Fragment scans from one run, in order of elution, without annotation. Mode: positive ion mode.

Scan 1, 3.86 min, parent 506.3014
(110.098,1722);(120.080,4087);(140.106,1543);(160.075,1620);(200.142,9999);(201.130,1722);(201.161,1980);(211.114,2082);(227.173,1543);(228.141,2108);(229.154,2956);(230.167,1620);(243.041,2262);(250.113,1645);(251.143,1850);(261.003,1568);(265.125,1568);(279.175,2210);(281.097,1594);(282.189,2287);(283.143,1722);(302.163,2417);(303.163,1620);(318.821,1876);(324.197,2108);(334.885,1799);(336.892,1671);(352.797,1774);(352.872,1953);(372.453,2031);(382.187,1902);(383.657,2210);(398.869,1722);(400.198,2751);(463.267,1697);(499.760,1722)

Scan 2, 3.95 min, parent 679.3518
(113.073,1993);(120.081,1963);(212.143,1963);(234.102,1806);(245.099,2242);(263.142,9999);(264.151,2866);(276.141,1838);(322.160,2398);(325.192,1838);(344.202,2461);(358.690,2180);(377.169,2212);(409.157,2212);(434.723,2149);(435.231,2492);(440.708,2617);(444.732,2118);(448.728,1993);(469.697,1900);(471.359,1993);(497.745,1963);(520.195,1838);(522.258,2149);(526.386,2212);(527.752,1869);(533.307,2180);(570.781,2242);(584.359,1963);(591.951,2025);(608.861,2242);(617.294,1900);(619.878,1838);(627.981,2149);(640.365,2212);(677.331,2398)

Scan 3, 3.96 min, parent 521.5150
(120.084,4179);(133.089,2827);(136.978,3032);(150.064,2583);(161.074,2500);(187.145,3935);(197.125,2705);(228.133,4958);(229.162,2583);(241.143,2541);(245.130,2827);(263.145,8276);(264.145,2663);(304.891,2500);(332.671,2500);(345.900,2583);(348.154,2788);(375.208,2500);(394.260,2746);(404.469,3115);(414.039,2622);(432.284,2622);(442.495,9999);(442.986,2622);(451.497,6230);(452.488,2583);(462.937,2541);(463.237,2910);(471.212,2705);(471.821,3156);(480.489,5327);(489.495,4794);(498.497,6762);(499.502,2827);(507.507,8075);(508.016,3689)

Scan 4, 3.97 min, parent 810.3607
(120.077,2278);(204.096,2524);(229.156,2573);(233.153,3464);(243.172,4008);(244.172,2425);(262.158,2573);(263.158,2475);(271.127,2573);(332.116,2573);(373.179,2920);(420.723,2624);(462.252,2573);(466.713,2376);(496.198,2326);(568.786,2524);(568.857,2425);(575.784,2573);(583.215,2475);(588.243,2376);(595.219,2326);(612.295,2573);(646.746,3020);(658.214,2326);(663.981,3266);(675.275,2971);(682.753,2326);(684.720,2722);(699.858,2871);(718.871,3069);(766.986,3020);(790.997,4851);(797.852,2822);(806.419,4851);(807.406,3366);(810.357,9999)

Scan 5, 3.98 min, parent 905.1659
(147.076,3357);(163.063,3635);(198.138,3217);(199.078,5454);(234.054,4265);(234.108,9999);(236.113,3567);(350.155,3427);(363.178,3567);(430.234,5175);(431.238,3986);(447.730,3427);(455.189,3706);(458.251,3567);(461.760,4126);(508.770,5454);(520.281,3706);(575.211,3845);(603.302,4126);(608.818,4545);(620.765,3286);(631.176,4196);(651.883,3286);(665.376,6855);(690.806,3986);(692.371,4196);(692.868,3776);(694.383,3427);(701.349,4475);(753.580,3357);(770.351,3357);(774.323,3286);(786.465,3706);(829.447,6083);(887.375,3986);(903.426,4196)

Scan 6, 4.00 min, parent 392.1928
(130.065,3598);(134.066,2284);(149.025,3911);(150.029,2491);(170.062,8373);(186.082,2284);(255.100,3598);(256.105,3667);(279.884,2248);(289.132,2284);(289.904,2318);(294.902,3874);(299.118,2527);(299.149,2353);(306.126,2353);(312.917,3322);(313.144,2527);(313.661,2491);(321.153,2527);(323.400,2318);(324.909,2318);(326.665,2527);(327.659,3044);(335.651,9999);(336.155,9135);(338.376,2318);(344.660,4497);(350.878,2837);(351.146,2284);(369.188,2422);(369.945,2663);(371.811,2871);(374.195,2387);(392.188,7128)

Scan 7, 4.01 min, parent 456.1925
(130.050,1889);(158.046,1854);(159.055,1337);(222.125,1212);(319.134,2210);(320.161,3278);(320.665,2602);(327.161,1212);(339.101,1230);(346.845,1177);(350.121,2068);(351.900,1426);(366.253,1337);(368.670,2121);(369.166,1426);(377.672,6899);(378.172,1230);(378.676,1889);(379.185,1533);(379.670,1550);(380.978,2014);(383.168,1711);(383.657,4152);(389.890,2085);(398.159,2335);(398.686,1194);(403.689,1212);(406.658,9999);(407.159,4331);(407.657,2192);(419.190,1355);(433.195,1533);(433.691,1568);(447.193,3066);(447.696,1854);(456.192,7221)

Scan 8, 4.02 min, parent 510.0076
(104.976,5000);(120.084,5229);(130.068,4848);(159.092,4318);(199.078,5000);(215.110,5302);(219.146,4470);(253.197,5380);(297.129,5151);(322.653,4470);(324.170,5605);(331.163,5151);(360.195,4697);(365.168,6210);(370.892,4318);(375.447,5834);(378.221,4697);(379.158,4621);(380.170,4924);(386.854,5605);(388.257,4394);(388.898,9999);(399.175,4924);(409.725,4545);(417.683,5302);(443.139,5151);(451.714,4848);(452.209,5000);(454.879,6288);(458.852,4924);(465.802,5229);(470.016,5151);(480.577,4470);(504.764,5151);(507.294,4470);(508.348,6513)

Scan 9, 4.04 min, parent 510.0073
(102.054,3642);(136.085,4570);(159.094,9999);(159.113,8144);(173.054,3774);(173.146,3774);(180.112,3642);(185.131,3642);(187.109,5297);(247.172,4570);(265.147,4040);(295.190,3774);(302.906,3642);(307.981,4834);(325.200,5366);(365.130,4106);(371.662,4504);(387.841,5429);(388.903,3840);(396.841,3774);(408.843,5366);(411.209,8144);(424.799,4436);(432.016,3708);(432.889,4768);(436.876,4702);(438.313,3708);(441.837,4504);(443.156,3708);(448.703,4106);(451.498,3774);(460.124,4436);(466.966,4304);(469.253,3840);(478.689,4504);(488.185,3774)

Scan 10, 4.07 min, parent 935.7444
(84.923,2917);(235.133,3056);(244.134,4306);(311.965,3056);(312.202,3264);(316.137,2639);(319.152,2778);(331.174,6459);(387.191,3471);(442.272,3125);(458.241,9999);(459.266,4096);(460.243,3332);(472.254,3681);(475.742,3193);(534.255,4028);(534.775,4514);(535.272,4096);(573.837,2846);(586.295,3818);(640.304,2707);(655.328,3264);(688.318,4860);(729.857,3818);(774.622,3125);(782.240,5068);(802.409,3750);(811.208,3193);(839.699,3610);(840.656,2986);(846.616,2707);(871.652,3193);(912.281,3818);(926.686,3957);(932.651,2846);(933.508,3125)

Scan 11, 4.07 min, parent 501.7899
(132.103,8305);(137.081,6161);(159.122,5805);(201.127,5537);(267.186,5893);(285.832,5087);(293.139,5087);(298.155,5268);(305.148,5180);(329.893,5000);(334.179,5805);(343.687,5712);(357.861,5537);(373.175,5268);(373.675,5180);(374.256,7231);(376.972,5893);(380.857,6518);(387.120,5624);(388.833,5537);(398.833,6430);(402.207,5268);(405.146,5356);(405.855,6161);(422.893,5537);(424.028,5087);(440.266,6249);(441.297,5000);(442.205,5893);(442.239,5180);(446.754,5356);(455.185,5180);(458.878,9999);(486.296,5805);(495.742,6786);(499.524,6161)

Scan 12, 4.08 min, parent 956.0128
(116.076,5781);(318.147,4770);(333.158,5961);(337.187,4770);(337.278,9999);(373.214,4953);(438.228,8163);(449.728,5781);(459.247,5322);(526.286,4770);(535.286,7524);(583.332,5595);(583.822,5414);(584.249,4677);(601.353,5781);(620.249,5781);(673.373,5869);(685.345,6054);(693.403,5961);(722.788,6606);(724.083,4677);(734.876,4863);(738.133,4863);(741.846,5595);(742.387,7431);(742.884,7157);(780.437,4770);(783.760,5414);(816.926,4677);(821.643,8529);(824.463,5595);(847.595,7245);(859.118,7612);(872.745,5043);(873.669,6420);(889.469,4863)

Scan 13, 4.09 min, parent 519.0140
(120.083,2846);(147.114,2335);(152.028,2263);(201.123,2190);(239.163,3066);(243.179,2663);(267.212,2263);(277.194,2846);(279.135,2226);(297.133,3650);(328.910,2263);(374.214,2517);(377.128,2190);(385.974,2153);(412.926,2590);(424.976,2226);(426.005,2627);(438.238,2700);(442.498,9999);(443.013,2517);(444.737,2153);(447.044,2226);(447.183,2153);(451.501,4087);(452.243,2663);(452.480,2153);(461.233,2300);(475.247,2226);(480.489,4670);(480.987,3686);(486.204,2553);(498.499,7519);(499.005,2190);(507.504,4233);(507.975,2700);(509.268,2700)

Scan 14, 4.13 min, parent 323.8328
(97.102,3130);(128.047,2328);(159.108,3855);(160.096,2328);(195.914,2519);(234.902,3244);(235.105,2710);(239.070,2976);(239.933,2519);(243.081,2480);(251.939,2367);(256.102,2328);(264.066,4465);(264.095,2939);(270.904,2556);(271.124,2671);(277.121,2556);(281.892,2442);(284.122,2595);(288.118,2556);(289.127,2405);(300.148,2367);(305.144,2595);(310.136,2556);(319.144,9999)

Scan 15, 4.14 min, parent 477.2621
(103.056,1504);(132.104,1814);(141.104,1409);(159.091,2817);(159.114,9999);(173.129,2673);(187.088,1384);(187.109,2553);(236.067,1551);(238.889,1527);(291.924,1409);(295.139,1575);(312.204,1504);(338.197,1384);(339.083,1384);(341.169,1719);(357.146,1456);(358.837,1647);(361.685,1647);(371.140,1504);(376.203,1886);(382.381,1622);(384.886,1479);(388.351,1766);(390.204,1694);(397.726,1647);(404.173,1456);(405.703,1504);(409.178,1814);(420.718,1432);(428.894,1742);(450.835,1551);(452.882,1504);(466.253,1527);(468.248,3054);(469.257,2148)

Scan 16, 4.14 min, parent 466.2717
(102.056,1485);(129.101,1662);(132.102,9999);(134.117,1889);(159.094,8061);(159.114,7504);(168.067,1612);(187.100,1738);(198.121,1838);(201.099,2595);(202.087,1485);(251.086,1537);(267.867,1637);(269.181,1662);(276.158,1864);(297.165,1561);(298.167,2040);(300.170,3122);(324.690,1814);(325.893,1485);(352.834,1864);(352.881,2141);(353.189,2065);(357.211,1990);(361.833,1587);(361.878,1712);(364.093,1537);(370.886,1688);(373.196,5190);(374.192,2141);(388.221,1763);(388.898,2342);(391.857,2217);(398.710,1738);(402.263,1688);(425.800,1738)

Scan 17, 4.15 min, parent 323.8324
(131.053,6196);(158.992,5620);(159.113,4711);(170.966,5869);(177.027,4628);(194.080,5786);(216.894,4875);(230.133,4875);(254.885,5122);(265.102,4711);(267.271,4875);(269.913,4875);(271.908,5952);(272.131,4958);(276.012,5122);(280.940,9999);(285.032,5205);(285.136,5205);(290.905,5786);(291.129,4958);(291.914,5371);(292.138,4792);(298.131,4711);(298.915,4792);(313.150,4711);(319.155,5454);(320.134,5205)

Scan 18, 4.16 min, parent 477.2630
(67.922,2746);(102.050,2793);(129.106,2927);(130.073,3064);(132.100,2522);(135.006,2612);(136.078,4865);(155.079,2746);(159.116,9999);(160.116,2883);(205.095,2702);(211.104,2478);(293.909,2478);(294.903,3154);(318.155,2883);(325.200,3242);(331.217,3423);(352.834,2927);(354.147,2927);(354.219,2658);(356.879,2746);(362.427,2746);(371.156,2746);(384.201,3332);(384.228,3737);(391.694,4189);(394.659,2746);(404.085,3332);(418.713,2612);(420.686,2658);(423.188,2612);(427.690,5903);(428.177,4685);(428.203,3513);(432.221,2522);(443.231,3154)

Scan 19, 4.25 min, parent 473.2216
(130.068,3901);(131.069,3723);(185.085,2734);(258.117,2646);(260.874,2646);(288.956,3093);(291.108,3408);(298.888,2690);(326.653,5068);(327.162,2915);(333.652,2871);(335.654,2690);(343.023,2690);(347.651,2600);(348.665,3452);(357.149,3183);(357.677,2600);(366.893,2646);(369.865,2959);(371.670,3586);(384.173,2646);(386.353,2690);(391.184,2780);(398.690,3183);(400.899,3093);(404.190,7128);(404.693,5424);(405.198,2600);(413.203,9999);(413.269,5024);(413.704,9862);(418.180,2734);(424.861,3183);(442.092,2915);(444.884,2871);(446.194,4887)

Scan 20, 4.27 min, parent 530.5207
(120.083,6240);(201.124,3999);(214.139,5439);(214.171,4641);(217.144,4719);(220.899,3999);(221.124,5600);(223.022,4719);(255.130,5517);(260.023,4560);(318.182,4480);(325.160,3840);(351.997,5278);(352.154,5439);(377.358,5361);(380.966,4399);(395.479,5278);(396.805,4240);(399.410,5517);(403.173,9999);(410.382,3999);(415.867,4160);(421.851,6318);(423.270,5517);(426.852,4480);(436.499,6161);(442.496,5200);(443.722,6161);(451.494,5600);(452.213,4079);(453.717,4719);(470.797,4318);(488.251,3921);(507.684,4079);(519.020,4318);(524.160,4719)

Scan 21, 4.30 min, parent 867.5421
(107.968,2651);(190.062,3315);(198.124,2597);(229.162,2761);(237.124,2817);(243.146,2430);(265.086,2597);(296.203,2817);(314.084,2541);(323.236,2873);(346.148,2651);(354.174,2707);(395.284,2541);(399.199,3315);(460.252,2651);(468.757,3757);(471.173,3205);(473.282,9999);(474.289,2597);(493.334,2541);(515.227,2983);(516.050,2486);(526.829,2927);(563.326,2983);(582.292,2541);(612.280,2597);(640.349,2486);(641.201,2817);(658.306,2597);(664.710,2983);(665.372,4917);(701.855,2541);(743.897,3923);(788.581,2927);(852.068,3149);(867.533,5302)

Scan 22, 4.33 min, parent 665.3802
(120.079,6327);(143.998,4494);(163.068,8349);(195.113,5229);(201.128,6240);(211.144,4494);(215.078,6147);(235.142,5322);(245.140,5869);(285.176,4221);(298.176,6054);(317.139,5502);(328.236,4128);(356.162,4311);(361.231,7704);(362.185,4770);(367.194,7524);(383.168,5502);(399.255,4035);(415.218,4311);(461.046,4494);(470.245,4494);(482.739,9999);(485.164,6972);(497.298,5229);(519.782,4770);(529.194,4587);(549.833,5043);(557.865,5322);(560.307,6513);(580.809,4953);(587.047,5595);(592.799,5869);(593.269,5688);(658.817,4311);(662.311,4953)

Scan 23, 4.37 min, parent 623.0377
(113.079,2043);(132.083,1826);(166.061,1716);(187.110,1743);(255.142,1526);(271.098,1607);(311.961,1553);(360.373,2153);(389.850,1607);(393.912,1635);(393.981,1526);(411.746,1743);(412.299,1799);(415.839,1826);(416.253,1553);(419.826,1526);(422.910,1607);(428.886,1553);(430.090,1662);(445.707,1635);(455.991,1580);(465.909,1526);(471.804,2099);(476.024,1526);(477.994,5613);(478.785,2615);(487.851,1907);(496.119,1607);(510.769,1635);(540.007,4331);(555.161,1853);(573.299,2070);(577.466,1770);(584.359,1635);(620.606,1907);(623.037,9999)

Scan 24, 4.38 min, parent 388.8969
(125.096,4133);(130.067,4357);(134.943,3296);(144.084,2849);(149.024,9999);(179.112,2961);(224.895,3239);(226.893,3073);(241.870,2905);(256.891,3408);(260.922,2793);(267.919,2793);(270.891,3296);(276.895,3296);(284.867,3464);(285.334,3686);(289.901,4470);(294.874,3408);(309.204,3017);(310.102,2961);(312.936,2849);(313.212,2793);(314.843,3017);(314.878,4077);(320.893,3686);(326.151,3686);(326.381,3408);(329.885,3352);(331.945,2961);(335.895,3798);(348.392,3352);(350.874,3017);(351.366,3239);(367.885,3520);(370.860,2961);(380.411,2849)

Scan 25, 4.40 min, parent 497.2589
(103.052,4848);(111.117,6664);(150.055,5961);(169.140,5756);(170.137,6362);(171.153,8988);(175.068,5859);(198.096,5654);(201.121,5351);(278.893,5351);(287.051,6464);(296.202,6264);(333.063,6664);(353.706,6059);(354.252,5151);(370.998,5556);(374.849,5654);(397.884,5654);(416.867,5351);(417.496,6059);(419.014,6464);(419.715,4948);(422.231,6059);(424.918,6464);(428.919,9999);(430.870,6362);(432.860,6664);(434.306,5253);(435.938,5048);(436.881,5048);(453.230,5654);(454.731,5556);(459.236,5556);(463.477,6567);(474.228,5654);(479.295,5351)

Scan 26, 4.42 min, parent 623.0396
(110.073,2046);(140.957,1969);(158.100,2316);(186.099,2625);(189.083,2123);(198.113,2123);(224.991,2046);(229.122,2123);(234.867,2278);(250.982,2085);(260.106,1892);(268.988,2200);(283.210,2046);(313.020,2663);(357.692,2085);(389.850,2200);(408.132,2008);(411.197,2432);(416.850,2586);(443.650,2239);(449.235,1930);(466.747,2278);(470.789,2663);(476.033,2663);(477.996,2085);(478.071,2663);(484.809,2278);(492.755,2278);(540.011,6642);(542.804,1930);(558.017,1892);(562.174,2509);(567.225,2586);(569.750,3010);(593.744,1969);(623.043,9999)

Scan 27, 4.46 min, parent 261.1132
(97.994,2041);(101.952,2190);(103.058,1835);(110.075,1627);(115.924,1686);(115.971,2396);(124.976,1775);(129.026,1893);(134.948,1775);(140.960,3105);(142.982,3845);(143.998,1893);(146.914,1627);(158.929,1922);(166.892,1775);(174.965,1893);(184.949,2337);(186.025,2071);(194.932,1775);(198.935,2959);(199.955,1864);(200.928,4348);(200.950,1953);(201.924,1745);(202.957,1745);(215.890,2190);(218.939,2544);(226.905,1864);(235.939,1686);(236.950,9999);(237.953,1775);(238.948,1686);(248.943,1775);(249.937,1893);(252.950,1775);(256.954,1716)

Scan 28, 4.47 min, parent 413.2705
(136.011,2981);(140.143,2934);(242.102,2385);(249.908,2431);(274.891,4633);(274.922,2707);(275.916,2477);(279.135,3257);(287.088,3440);(291.101,2981);(296.897,2661);(310.916,2707);(313.193,2798);(317.850,3852);(318.857,2385);(320.882,3164);(322.220,2934);(327.911,2751);(328.845,2614);(328.913,2568);(332.865,5595);(334.863,9999);(336.855,2477);(341.236,2661);(342.883,2661);(350.887,2477);(351.889,2385);(352.875,6098);(354.907,3349);(361.216,2707);(370.887,4082);(371.898,3806);(374.880,3210);(388.900,2477);(390.912,2477);(411.161,3393)

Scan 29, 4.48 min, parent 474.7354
(116.035,1401);(218.151,1305);(227.115,1256);(229.156,1160);(261.077,1135);(297.187,1280);(324.945,1473);(331.887,1473);(346.182,1643);(346.367,1208);(346.662,2512);(346.900,1618);(347.160,1787);(360.660,1908);(361.171,1377);(367.667,1183);(371.389,1498);(385.892,1715);(394.857,1401);(409.195,1328);(409.689,1570);(413.144,1232);(413.276,1860);(418.190,7465);(418.698,1811);(418.831,1305);(419.438,1377);(421.164,1691);(422.231,1208);(424.212,1424);(430.854,1305);(433.709,1763);(438.868,1401);(443.219,1424);(467.719,1594);(474.734,9999)

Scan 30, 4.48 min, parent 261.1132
(103.961,2951);(119.963,2047);(124.976,3000);(134.941,2810);(136.964,1904);(144.000,3191);(152.935,2905);(152.957,4238);(160.912,1999);(160.938,2715);(162.925,2475);(162.971,3332);(173.935,2619);(173.960,3332);(174.965,2761);(180.949,2428);(180.979,2333);(181.987,2142);(182.979,2047);(187.072,2475);(191.940,3000);(194.918,2715);(196.944,2761);(200.930,9999);(201.926,2333);(205.937,2524);(212.924,6713);(218.941,7763);(219.938,3047);(229.129,2524);(232.968,2190);(236.948,5239);(238.920,2666);(238.944,3857);(238.978,3000);(254.961,7572)

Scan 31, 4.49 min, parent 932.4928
(107.966,5185);(185.171,5834);(217.088,2037);(251.102,3056);(300.200,3425);(369.210,3147);(388.225,6850);(395.229,3425);(410.257,2314);(432.231,4074);(469.253,4353);(474.722,2221);(475.242,5092);(475.742,3703);(512.313,2964);(516.262,4353);(526.788,3056);(588.432,5000);(601.319,2778);(715.231,3518);(721.654,3610);(740.655,3518);(753.656,3332);(767.432,3518);(783.877,4721);(800.699,3147);(807.663,2778);(815.425,4260);(838.529,6943);(838.776,2871);(839.093,3703);(871.446,3518);(895.051,3889);(919.665,3889);(930.676,6479);(932.500,9999)

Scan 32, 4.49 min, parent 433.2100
(127.073,2722);(129.103,2461);(140.007,3088);(155.074,9999);(169.147,2356);(171.117,3088);(173.082,8012);(200.177,2878);(207.023,2776);(217.114,2776);(224.039,3193);(230.934,2671);(241.978,2722);(257.149,2408);(262.929,2932);(276.890,4345);(294.895,2512);(295.902,2776);(296.087,2878);(301.229,3247);(303.128,2722);(312.914,2878);(315.105,3088);(316.902,3247);(331.206,3718);(334.859,2878);(335.869,3718);(345.168,2617);(346.849,3037);(354.837,2722);(357.884,2671);(369.138,3559);(378.186,2671);(402.938,3247);(411.706,3247);(417.842,2408)

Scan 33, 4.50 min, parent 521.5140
(136.927,3420);(187.056,3676);(268.894,3291);(302.186,3225);(317.082,4580);(330.935,4387);(370.883,4128);(373.860,4323);(376.191,3420);(380.065,4646);(392.756,3291);(423.954,3742);(424.482,3806);(427.695,3484);(431.887,3547);(433.502,3935);(438.851,3999);(442.491,9936);(443.003,4709);(443.977,4128);(449.834,3225);(451.498,9999);(451.991,4065);(452.806,3225);(454.799,3999);(463.305,3806);(478.864,3613);(480.489,3999);(481.978,4968);(487.473,3676);(489.228,3354);(496.731,3420);(498.499,6581);(499.022,4194);(500.815,3484);(508.004,3420)

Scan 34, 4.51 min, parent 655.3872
(129.099,6747);(171.078,6376);(172.118,5624);(200.146,7626);(201.133,7626);(215.148,7372);(228.139,6000);(383.893,6498);(405.895,5873);(410.725,8124);(413.278,6376);(431.850,7123);(439.352,7250);(441.256,7372);(443.261,6874);(457.289,5873);(468.762,8998);(472.272,8876);(477.819,5751);(483.329,6625);(518.453,7001);(538.690,5873);(543.335,6498);(544.800,6625);(554.298,6498);(554.818,6122);(563.728,6625);(571.318,9999);(571.359,6498);(579.798,6249);(580.924,7001);(586.782,6249);(590.761,7626);(605.317,7250);(615.723,8998);(622.353,6000)

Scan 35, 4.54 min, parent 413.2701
(130.068,2617);(186.928,3081);(195.914,2849);(205.084,2732);(210.200,2849);(219.939,2500);(228.187,2907);(237.106,2500);(254.894,2558);(256.892,3838);(261.064,3547);(269.929,2732);(275.903,3488);(292.907,3662);(293.892,3779);(300.145,3022);(302.885,3488);(303.855,3257);(308.900,2558);(310.923,3488);(316.850,6801);(319.860,2617);(330.395,3139);(334.860,2790);(335.206,2907);(346.860,3081);(349.887,3720);(350.873,4069);(351.876,5117);(352.878,9999);(353.871,6337);(354.872,3720);(368.887,2790);(376.690,3488);(378.860,3198);(386.892,3603)

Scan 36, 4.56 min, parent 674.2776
(136.069,6249);(150.057,5248);(187.102,6498);(230.121,5126);(245.112,5497);(256.167,6249);(280.204,5000);(327.681,7250);(329.152,7875);(369.115,6249);(377.107,8124);(408.864,4624);(413.047,7499);(450.691,6747);(456.728,7250);(482.831,7626);(514.753,5497);(535.337,4624);(542.266,5126);(543.778,6122);(547.763,7875);(550.337,6498);(560.788,6498);(563.785,5375);(567.274,6874);(585.828,5000);(594.763,7499);(597.348,5751);(604.725,6249);(614.000,6747);(625.614,8373);(628.180,5873);(640.989,6122);(646.260,4875);(652.000,8124);(674.279,9999)

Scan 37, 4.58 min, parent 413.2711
(149.132,3589);(183.925,4167);(187.151,4101);(201.124,3462);(242.111,3205);(247.987,4101);(256.880,3205);(258.882,3589);(269.138,3525);(284.880,3845);(289.914,7948);(291.903,3718);(292.906,3462);(304.856,3974);(311.901,4231);(312.918,3781);(316.859,3781);(321.899,3269);(327.051,3589);(328.932,4487);(334.872,3845);(335.180,3911);(335.861,4357);(336.868,3269);(342.242,3332);(342.835,3332);(350.879,7563);(352.666,4423);(352.880,6664);(354.877,6025);(361.284,3205);(368.897,5834);(369.922,3205);(370.884,9999);(372.892,7690);(390.842,4294)

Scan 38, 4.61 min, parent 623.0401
(99.988,2704);(107.050,2910);(114.059,2089);(120.080,1927);(144.070,2131);(156.077,1885);(157.063,1845);(189.020,2868);(191.117,2746);(191.877,1967);(203.105,2460);(217.117,1967);(225.125,2377);(231.100,2786);(296.902,2377);(320.900,2377);(350.867,2009);(353.979,2542);(362.863,2131);(384.919,2089);(415.970,2542);(432.069,2049);(455.028,2049);(466.859,2950);(472.838,2542);(511.282,2746);(516.280,2131);(521.271,2622);(540.021,7005);(540.090,1885);(542.030,1885);(554.284,2418);(575.703,2171);(577.261,2131);(585.563,2664);(623.045,9999)

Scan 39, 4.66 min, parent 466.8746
(133.100,3296);(147.119,3911);(151.056,3520);(158.081,3127);(159.117,5029);(161.135,3464);(184.120,3183);(209.134,8266);(213.166,6816);(223.150,3630);(227.151,4636);(227.193,3239);(229.175,4077);(230.889,3352);(259.205,3855);(273.179,3464);(279.132,3239);(295.244,6591);(309.901,4245);(319.246,5922);(328.207,3352);(334.871,4077);(336.143,4023);(337.253,9999);(337.842,3798);(338.261,4357);(347.876,3239);(351.363,3798);(352.870,3183);(359.882,3520);(370.888,3352);(385.853,3352);(408.763,3352);(412.296,8046);(428.861,3183);(465.299,4357)

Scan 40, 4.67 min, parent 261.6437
(101.950,3698);(115.969,4521);(128.997,4589);(134.944,4794);(143.051,4726);(143.996,5888);(152.951,4040);(162.938,3903);(164.975,3562);(165.021,3903);(171.107,3698);(172.968,4794);(185.928,3903);(191.943,3698);(192.951,3698);(195.945,3835);(198.963,3835);(200.927,4521);(202.927,3425);(212.941,3630);(216.941,4245);(218.940,7260);(220.916,5000);(221.926,4794);(223.950,4245);(227.908,3630);(227.947,3562);(229.913,4726);(230.931,4794);(236.949,9999);(237.953,6918);(238.950,6371);(239.933,4931);(244.947,3630);(254.960,6645);(259.965,3767)

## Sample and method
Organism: Homo sapiens
Instrument: maXis
Preparation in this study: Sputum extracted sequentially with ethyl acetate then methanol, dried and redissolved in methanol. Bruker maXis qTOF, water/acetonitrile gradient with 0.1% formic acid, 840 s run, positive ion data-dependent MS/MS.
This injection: method: Bruker maXis qTOF, positive mode, LC-MS/MS; material: sputum; extract: ethyl acetate then methanol; clinical group: cystic fibrosis
Title: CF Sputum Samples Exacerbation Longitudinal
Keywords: cystic fibrosis, sputum
